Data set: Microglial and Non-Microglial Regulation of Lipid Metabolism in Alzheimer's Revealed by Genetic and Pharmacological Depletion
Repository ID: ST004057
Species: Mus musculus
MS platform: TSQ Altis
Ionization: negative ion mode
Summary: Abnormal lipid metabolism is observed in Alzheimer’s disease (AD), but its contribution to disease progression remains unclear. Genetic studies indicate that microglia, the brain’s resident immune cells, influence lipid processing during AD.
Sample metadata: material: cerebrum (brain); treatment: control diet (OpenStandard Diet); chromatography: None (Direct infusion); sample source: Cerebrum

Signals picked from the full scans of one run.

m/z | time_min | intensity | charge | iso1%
987.2 | 0.03 | 5.6e4 | - | -
619.7 | 0.04 | 6.7e4 | - | -
618.5 | 0.04 | 3.8e4 | - | -
666.2 | 0.05 | 9.3e4 | - | -
680.5 | 0.05 | 7.2e4 | - | -
801.4 | 0.05 | 6.6e4 | - | -
851.3 | 0.05 | 3.9e4 | - | -
584.8 | 0.06 | 1.2e5 | - | -
962.0 | 0.06 | 8.2e4 | - | -
997.7 | 0.06 | 6.5e4 | - | -
676.1 | 0.06 | 6.4e4 | - | -
598.4 | 0.06 | 6.2e4 | - | -
531.3 | 0.07 | 3.8e5 | - | -
525.3 | 0.07 | 3.8e5 | - | -
529.2 | 0.07 | 3.1e5 | - | -
523.2 | 0.07 | 3.1e5 | - | -
527.2 | 0.07 | 3.0e5 | 1 | 42
526.3 | 0.07 | 2.5e5 | - | -
522.3 | 0.07 | 2.3e5 | - | -
524.6 | 0.07 | 2.2e5 | - | -
787.3 | 0.07 | 1.1e5 | - | -
575.7 | 0.07 | 1.0e5 | - | -
549.3 | 0.08 | 1.5e5 | - | -
554.2 | 0.08 | 8.3e4 | - | -
985.1 | 0.08 | 6.0e4 | 1 | 62
507.8 | 0.08 | 4.9e4 | - | -
578.1 | 0.08 | 4.4e4 | - | -
664.6 | 0.08 | 7.1e4 | - | -
904.2 | 0.08 | 6.7e4 | - | -
672.8 | 0.08 | 6.1e4 | - | -
604.5 | 0.08 | 5.9e4 | - | -
869.1 | 0.08 | 5.7e4 | - | -
973.8 | 0.08 | 4.7e4 | - | -
948.1 | 0.08 | 4.3e4 | 1 | 85
996.1 | 0.08 | 3.8e4 | - | -
739.2 | 0.09 | 8.6e4 | - | -
632.7 | 0.09 | 8.2e4 | - | -
704.1 | 0.09 | 7.8e4 | - | -
966.8 | 0.09 | 7.2e4 | - | -
626.2 | 0.09 | 5.7e4 | - | -
